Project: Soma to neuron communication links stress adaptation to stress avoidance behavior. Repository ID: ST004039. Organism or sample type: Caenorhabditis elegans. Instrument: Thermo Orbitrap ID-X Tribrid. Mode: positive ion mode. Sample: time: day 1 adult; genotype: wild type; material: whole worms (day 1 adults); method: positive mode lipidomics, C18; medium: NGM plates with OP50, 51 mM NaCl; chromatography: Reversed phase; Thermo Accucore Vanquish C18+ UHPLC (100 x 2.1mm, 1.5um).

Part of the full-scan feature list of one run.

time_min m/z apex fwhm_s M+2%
17.99 306.1911 2.9e5 129 -
17.99 402.2486 2.2e5 207 -
17.99 374.2173 2.2e5 202 -
17.99 290.1962 2.2e5 62 -
17.99 388.2331 2.1e5 157 -
17.99 378.2486 2.1e5 184 -
17.99 368.2279 2.0e5 137 -
17.99 344.2068 1.9e5 160 -
17.99 288.1806 1.9e5 122 -
18.01 860.7179 2.5e6 6 14
18.01 390.2487 4.6e5 152 -
18.01 420.2592 4.5e5 182 -
18.01 376.2330 3.9e5 186 -
18.01 882.6987 3.4e5 6 -
18.01 352.2330 3.4e5 131 -
18.01 348.2381 3.1e5 102 -
18.01 320.2068 2.6e5 190 -
18.01 776.6165 2.3e5 8 -
18.01 300.1806 2.2e5 157 -
18.04 636.5927 4.6e5 9 -
18.04 619.5662 3.4e5 6 -
18.06 877.7363 8.9e5 8 19
18.06 786.6388 2.3e5 8 -
18.09 674.6055 1.7e6 8 -
18.09 734.6293 1.5e6 6 -
18.09 622.6133 1.2e6 8 -
18.09 697.6816 7.6e5 8 -
18.09 666.6031 7.1e5 9 -
18.09 711.5531 4.6e5 6 -
18.11 744.6125 6.5e5 9 -
18.11 568.5663 4.2e5 9 -
18.14 756.6133 2.3e6 6 14
18.14 727.5659 1.5e6 8 -
18.14 770.6082 7.2e5 6 -
18.14 645.5429 5.8e5 8 -
18.14 784.6448 5.1e5 6 -
18.14 828.6496 4.7e5 6 -
18.16 684.6498 2.2e6 8 -
18.16 749.5476 1.8e6 6 -
18.16 785.6188 9.5e5 6 -
18.16 697.7180 9.3e5 8 -
18.16 632.5952 7.2e5 8 -
18.16 551.5763 5.5e5 6 -
18.16 814.6708 4.7e5 5 -
18.16 668.6192 4.1e5 6 -
18.16 678.6394 3.4e5 6 -
18.16 655.6712 3.3e5 6 -
18.19 696.6141 2.5e6 6 -
18.19 600.5562 1.8e6 8 -
18.19 770.6867 1.1e6 6 -
18.19 628.5878 6.0e5 5 -
18.19 673.5378 5.6e5 6 -
18.19 824.6136 3.6e5 6 -
18.19 708.6138 3.2e5 9 -
18.19 316.2119 2.4e5 196 -
18.19 709.6086 2.0e5 11 -
18.21 694.5979 2.3e6 8 -
18.21 738.6606 7.7e5 8 -
18.21 448.2905 5.6e5 222 -
18.21 406.2435 4.9e5 152 -
18.21 640.6235 4.7e5 8 -
18.21 392.2644 4.5e5 50 -
18.21 681.5853 4.0e5 6 -
18.21 380.2279 3.2e5 163 -
18.21 752.6762 3.1e5 6 -
18.21 434.2748 3.0e5 206 -
18.21 478.3011 2.9e5 137 -
18.21 870.6942 2.0e5 11 -
18.21 522.3272 1.9e5 155 -
18.24 647.4943 9.0e5 6 -
18.24 404.2642 5.4e5 198 -
18.24 1444.4015 4.4e5 5 -
18.24 422.2748 3.4e5 120 -
18.24 770.6291 2.9e5 9 -
18.24 348.2017 2.6e5 208 -
18.24 504.3167 2.1e5 58 -
18.24 778.6130 1.9e5 11 -
18.26 709.7180 2.1e6 6 -
18.26 859.7258 2.1e6 8 -
18.26 725.7128 8.1e5 6 -
18.26 723.7332 7.2e5 5 -
18.26 832.6786 4.0e5 8 -
18.26 490.3010 2.3e5 140 -
18.26 450.2697 2.1e5 190 -
18.26 432.2592 1.9e5 248 -
18.29 710.6767 2.6e6 6 -
18.29 604.6025 2.0e6 6 -
18.29 1274.2300 9.1e5 6 -
18.29 680.6658 8.2e5 6 -
18.29 783.7185 7.7e5 6 -
18.29 817.7154 7.1e5 9 -
18.29 1326.2220 6.5e5 6 40
18.29 667.6705 6.2e5 6 -
18.29 714.6244 5.9e5 12 -
18.29 644.5949 4.4e5 6 -
18.29 723.6971 3.0e5 6 -
18.29 769.7384 2.9e5 6 -
18.29 794.6078 2.8e5 15 -
18.29 466.3009 2.3e5 169 -
18.29 679.5871 2.0e5 6 -
